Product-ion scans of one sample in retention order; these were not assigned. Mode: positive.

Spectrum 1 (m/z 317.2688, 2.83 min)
83.0874:18 86.0977:21 88.1127:9 97.0995:15 100.0365:15 102.0896:15 123.0795:6 132.0627:17 155.1447:19 161.1348:19 196.9103:7 229.1590:31 238.1814:16 256.9608:52 263.2397:25 268.2446:25 275.1517:8 281.2465:100 299.1559:61 300.1402:70

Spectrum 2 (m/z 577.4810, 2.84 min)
119.0862:16 120.0894:6 133.0662:4 184.0686:3 263.1286:5 307.1191:3 397.1981:4 398.2123:8 405.3775:4 412.1883:3 413.2511:4 435.1603:3 517.3530:4 531.2748:4 532.2745:65 541.4558:3 545.4206:6 559.3992:4 559.4667:40 560.2729:3 560.3037:5 577.4798:100

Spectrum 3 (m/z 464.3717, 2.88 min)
74.0978:83 88.1153:4 149.0237:12 171.1405:20 223.0677:4 391.2772:14 417.3278:5 429.0957:10 429.3533:7 429.3793:15 431.0861:5 446.3352:15 446.3757:10 447.1134:10 447.3647:8 464.3679:100

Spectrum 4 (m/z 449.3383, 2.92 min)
59.0626:59 449.3403:100

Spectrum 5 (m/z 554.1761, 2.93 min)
133.0871:5 207.0307:9 223.0640:23 266.9982:19 281.0506:22 297.0823:5 355.0695:64 371.0996:100 419.1830:8 420.1891:18 519.1358:7 537.4366:26 554.1758:24

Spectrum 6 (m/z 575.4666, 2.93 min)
199.0235:2 271.2025:1 279.1149:4 291.2321:1 321.0240:3 335.1787:5 377.0879:3 389.3369:1 403.3567:2 407.1894:1 415.3267:2 433.1532:27 461.3566:4 463.3302:2 519.2104:2 521.4503:2 539.4398:4 557.4542:12 557.4893:1 575.4647:100

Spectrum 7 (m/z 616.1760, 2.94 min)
121.0967:1 199.0188:2 264.2416:1 265.2388:1 281.2329:1 281.2515:3 282.2484:2 283.2560:1 317.2746:1 318.2612:1 318.2766:2 319.2806:1 440.3669:1 498.1599:1 543.1430:1 557.1340:2 557.1647:8 563.5040:1 581.5017:3 599.5135:4 599.5502:1 616.1748:100

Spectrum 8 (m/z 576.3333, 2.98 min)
119.0855:26 133.0638:5 263.1287:9 397.2050:10 411.1833:10 531.2728:100 558.4473:7 576.3310:65

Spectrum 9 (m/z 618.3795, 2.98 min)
88.0782:10 88.1131:100 119.0831:8 161.1320:4 337.2397:10 338.2428:10 411.1789:4 435.1670:14 531.2700:30 573.3309:5

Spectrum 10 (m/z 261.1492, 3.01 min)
98.9773:100 99.9780:29 99.9844:9 139.9945:5 140.0054:10 140.9975:26 141.0072:8 142.0817:8 158.9919:39 159.0051:32 159.0305:28 159.9953:28 160.0355:11 160.0435:45 162.1349:22 191.0838:24 200.0568:12 201.0562:47 226.1762:7 244.1957:14

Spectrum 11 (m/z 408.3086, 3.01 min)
81.0207:5 149.0235:100 167.0327:15 221.1744:30 250.1781:37 266.1724:17 279.1583:9 362.3021:10 391.2846:50 406.2948:8 408.3078:61

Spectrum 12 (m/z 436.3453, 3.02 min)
71.0885:4 83.0899:5 85.1047:2 135.0736:7 147.1156:2 149.0215:43 163.1118:5 167.0349:9 201.1603:3 265.1499:9 279.1545:6 289.2471:2 317.2341:4 383.3288:6 383.3457:6 391.2853:31 401.3078:10 401.3368:37 418.3781:5 419.3153:8 419.3500:40 436.3430:100

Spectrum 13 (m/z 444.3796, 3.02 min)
59.0634:51 74.0984:3 323.2292:6 324.2295:30 363.3693:4 381.3672:5 381.3817:5 384.2486:9 391.3513:2 395.3487:2 409.3571:5 444.3789:100

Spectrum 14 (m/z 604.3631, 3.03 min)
59.0614:1 74.0983:7 88.1128:3 100.1112:2 119.0842:3 243.1030:5 323.2703:10 324.2714:20 427.3011:8 481.2155:10 531.2640:24 544.3726:2 546.3479:3 563.2109:27 585.4373:3 587.3029:22 587.3197:26 587.3439:14 604.3596:100

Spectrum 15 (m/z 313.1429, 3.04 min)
91.0557:77 149.0223:100 205.0862:39 239.0703:12 253.2589:5 313.1414:64

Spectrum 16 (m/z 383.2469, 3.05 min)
323.2259:100 383.2502:16

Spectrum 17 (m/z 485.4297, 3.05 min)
323.2254:41 324.2304:100 383.2463:9 384.2521:45 425.2745:10 444.2741:6 485.4294:12

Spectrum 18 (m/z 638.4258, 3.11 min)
59.0635:12 184.0784:1 294.2053:1 565.2616:1 575.4919:3 582.2428:2 582.2693:2 585.4981:1 597.3140:1 621.2682:1 621.3137:5 621.3527:2 638.4263:100

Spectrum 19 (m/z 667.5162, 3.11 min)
309.2079:14 323.2255:45 383.2472:6 607.4976:40 667.5182:100

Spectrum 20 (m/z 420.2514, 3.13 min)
313.0025:9 325.0364:6 325.0541:5 336.1924:5 338.2028:100 379.2297:33 420.2551:10

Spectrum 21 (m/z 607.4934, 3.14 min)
323.2269:96 607.4971:100

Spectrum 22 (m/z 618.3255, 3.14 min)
219.1719:3 337.2346:2 338.2417:2 451.2780:1 583.4326:1 601.4716:1 616.3447:1 618.3311:100

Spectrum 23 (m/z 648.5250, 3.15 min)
323.2264:91 588.3959:4 607.4973:100 648.5242:25

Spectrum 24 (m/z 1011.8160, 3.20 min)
309.2096:4 667.5159:93 727.5391:11 1011.8065:100

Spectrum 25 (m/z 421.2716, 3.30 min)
59.0670:4 88.1182:4 113.0018:9 134.0937:4 143.1559:6 169.0245:84 198.9557:5 314.0134:5 326.0313:5 333.2822:7 338.1945:9 338.9630:11 362.1934:7 386.3401:16 403.3468:13 403.3732:4 421.2734:100

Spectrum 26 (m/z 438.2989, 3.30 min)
113.0004:11 169.0252:72 239.1460:6 397.2912:7 421.2687:100 421.3520:4 438.2992:27

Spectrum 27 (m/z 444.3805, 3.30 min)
57.0749:2 59.0628:29 74.1003:2 102.1337:1 310.2180:5 311.2956:18 315.1840:9 323.2254:6 324.2138:2 324.2305:7 325.3092:2 381.3683:3 384.2472:2 409.3660:4 427.2970:15 427.3779:4 427.3883:2 444.3781:100

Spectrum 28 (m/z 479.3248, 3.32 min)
59.0641:9 88.0782:9 88.1136:100 89.1167:27 419.2431:5 461.3935:6 479.3207:29

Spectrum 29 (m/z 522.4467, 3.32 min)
88.1079:5 102.1304:9 104.1065:11 132.1393:27 184.0747:44 279.2355:4 281.2592:6 405.3486:7 451.3923:11 459.4252:6 469.4074:20 487.4166:25 504.3445:17 505.3850:6 505.4243:100

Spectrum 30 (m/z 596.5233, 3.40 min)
279.2345:4 419.3581:4 525.4668:14 543.4781:42 561.4852:100 579.4998:44 596.5239:25

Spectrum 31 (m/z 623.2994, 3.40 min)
59.0629:18 100.1140:2 588.5018:7 623.3021:100

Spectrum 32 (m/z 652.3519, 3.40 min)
88.1132:15 447.2938:1 590.3538:6 592.1935:1 599.5147:2 635.3661:3 652.3506:100

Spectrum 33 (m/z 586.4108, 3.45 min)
119.0868:29 135.0799:9 281.2491:4 287.2277:6 289.2528:11 491.3536:4 523.4703:12 551.3648:8 551.4841:21 569.3351:21 569.3882:96 586.4144:100

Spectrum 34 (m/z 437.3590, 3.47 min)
59.0658:5 88.1139:34 125.0608:19 149.0233:45 150.0251:19 153.0565:42 167.0313:18 294.1779:6 350.3333:13 392.2805:71 396.2471:27 401.3541:48 402.3342:10 419.3467:100 420.3217:7

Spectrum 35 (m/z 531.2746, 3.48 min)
119.0859:38 133.0661:11 235.1469:3 263.1255:3 307.1189:4 397.2024:7 411.1768:3 531.2743:100

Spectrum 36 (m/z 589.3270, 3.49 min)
59.0637:16 281.2534:1 317.1937:1 413.2644:2 463.3677:2 526.4300:1 527.2739:2 571.4114:2 572.3253:1 572.3858:3 572.4088:1 572.4498:2 572.4949:1 589.3275:100

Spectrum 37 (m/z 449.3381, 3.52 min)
59.0634:61 279.2336:4 431.3795:3 432.3324:3 449.3396:100

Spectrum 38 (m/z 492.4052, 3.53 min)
100.1139:9 101.1094:7 102.1287:100 149.0183:4 251.0495:8 307.1095:9 363.1730:35 391.2870:6 419.2334:17 433.2689:15 475.2940:41 492.4033:59

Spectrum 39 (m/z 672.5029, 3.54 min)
161.1293:2 171.1006:4 227.1293:11 313.2782:3 369.1862:3 381.2261:11 399.2410:25 467.3734:23 483.3643:21 543.1491:3 547.0248:6 631.3851:2 636.4258:6 637.4289:2 637.4587:34 655.2653:4 655.3066:11 655.3412:7 655.3757:3 655.4570:2 655.5076:2 672.4975:100

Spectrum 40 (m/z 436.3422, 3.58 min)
71.0871:5 88.1121:3 89.0595:2 133.0839:3 149.0224:51 167.0346:9 195.1211:9 211.0757:4 212.0786:4 223.1534:4 275.1622:4 279.1583:5 306.1216:4 313.3034:3 352.2026:3 353.2110:5 363.1917:7 391.2847:60 401.3456:5 419.3132:11 419.3721:46 436.3457:100

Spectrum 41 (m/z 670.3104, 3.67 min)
541.1541:10 597.2179:24 653.2814:100 653.3576:14 670.3073:20

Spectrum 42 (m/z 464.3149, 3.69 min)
74.0985:21 165.0906:4 181.0249:10 423.3233:40 447.2863:100 464.3110:36

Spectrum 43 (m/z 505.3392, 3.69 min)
59.0633:11 59.0715:3 89.0612:1 115.0862:3 119.0912:5 133.0651:2 188.1523:9 488.2970:1 496.8754:8 503.2905:1 505.3378:100

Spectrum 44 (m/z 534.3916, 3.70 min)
88.0781:5 88.1132:32 143.1547:5 144.1550:3 340.9793:3 397.0630:2 439.1161:2 439.1385:6 447.3686:3 517.2275:2 517.3142:4 534.3846:100

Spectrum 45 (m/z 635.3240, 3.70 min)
163.1118:5 219.1777:5 223.0474:3 245.0968:2 271.2076:2 279.1050:2 335.1779:2 361.0950:5 467.1244:8 467.1546:2 523.2014:22 579.2639:31 618.1814:1 635.3244:100

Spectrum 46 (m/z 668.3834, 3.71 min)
353.1869:6 595.2935:9 651.3566:100 668.3873:16

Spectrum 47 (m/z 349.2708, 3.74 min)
84.0818:1 113.0610:1 149.0250:1 183.1495:1 207.1519:3 209.1603:1 223.1102:1 254.9057:2 265.1724:1 266.1136:1 266.1270:1 266.1842:2 272.9857:1 286.9000:1 296.9164:2 307.1826:1 314.2779:1 314.9146:1 314.9285:2 331.9482:3 332.0034:1 349.2721:100

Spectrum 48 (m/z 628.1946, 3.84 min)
207.0316:6 223.0629:23 266.9975:18 281.0516:17 297.0818:7 341.0160:17 355.0687:84 371.1008:100 429.0883:17 445.1194:27 593.1548:8 611.1667:5 628.1917:74

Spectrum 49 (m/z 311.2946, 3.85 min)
57.0724:2 67.0567:3 69.0709:4 71.0844:4 74.0990:4 83.0848:6 84.0791:5 85.0994:2 85.1105:3 140.0730:4 141.0981:5 161.0871:3 168.0998:5 194.1560:3 233.2300:3 237.1086:3 238.1129:6 239.2431:31 250.9760:3 294.1762:16 294.2244:14 311.2946:100

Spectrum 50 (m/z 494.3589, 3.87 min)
102.1241:2 104.0716:2 322.3433:30 340.3564:15 391.2765:1 420.3253:4 421.2388:2 451.3194:3 476.3495:15 476.4017:4 477.2115:3 477.2957:4 494.3569:100

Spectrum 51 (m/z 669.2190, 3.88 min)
59.0640:36 59.0843:8 219.1718:100 540.3201:9 570.3603:12 596.3658:47 633.4255:6 652.3779:6

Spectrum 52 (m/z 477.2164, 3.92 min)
117.0072:9 165.0285:10 183.0390:21 229.0022:22 229.0166:5 250.1768:7 374.9362:6 379.1054:22 394.2423:4 417.1689:9 435.1725:100 445.3537:6 460.2892:5

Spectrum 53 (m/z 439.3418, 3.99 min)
88.1117:7 89.0620:7 155.0305:4 173.0452:7 174.0456:9 239.1584:9 240.1553:9 279.2272:5 281.2442:20 285.1673:23 286.1725:14 333.3151:16 351.3302:5 379.3329:7 395.3531:5 397.2917:9 398.2914:100 421.3730:7 421.3949:6 422.3370:12 422.3624:12 439.3376:90

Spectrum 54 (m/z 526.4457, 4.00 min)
88.1130:50 89.0610:3 100.1156:3 103.0407:3 133.0805:8 133.0883:7 184.0711:7 207.1364:4 295.1765:5 297.1644:3 323.1706:9 327.2014:14 341.1798:28 375.2507:8 413.2655:14 491.4406:14 509.2175:4 509.3225:5 509.4018:6 509.4500:7 509.4603:3 526.4437:100

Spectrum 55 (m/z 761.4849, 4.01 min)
179.1060:4 219.1739:86 688.3965:4 744.4560:10 761.4830:100

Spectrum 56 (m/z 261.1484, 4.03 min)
98.9759:100 99.9816:36 138.9981:10 140.0031:13 141.0054:10 158.9982:37 159.0358:25 160.0056:21 160.0365:9 200.0593:8 201.0387:16 220.0965:12

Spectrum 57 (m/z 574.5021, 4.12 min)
149.1296:5 227.2003:4 241.2166:8 283.2644:4 297.2816:4 311.2956:7 321.3116:7 325.3020:4 353.3745:4 367.3598:4 401.4130:14 419.4254:49 437.4354:100 465.4294:58 521.4472:8 521.4650:12 539.4695:37 557.4755:83 574.4978:51

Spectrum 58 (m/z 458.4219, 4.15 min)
88.0757:4 88.1130:100 357.2750:4 398.2925:7 417.2899:4 458.4204:85

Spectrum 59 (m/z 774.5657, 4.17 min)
184.0730:19 756.5477:100

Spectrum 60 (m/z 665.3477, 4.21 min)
119.0865:12 131.0849:2 133.0652:14 235.1486:6 237.1647:18 251.1443:2 279.1237:8 307.1153:4 395.1828:2 397.1999:1 411.1805:10 413.2023:2 429.1884:7 441.1892:7 531.2795:5 545.2567:6 580.4631:2 603.4370:7 605.3990:2 605.4319:5 624.3028:2 665.3499:100

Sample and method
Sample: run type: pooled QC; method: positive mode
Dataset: Metabolomics Workbench ST000673 - GNPS - Lipidomics in (SIDS) Sudden Infant Death Syndrome
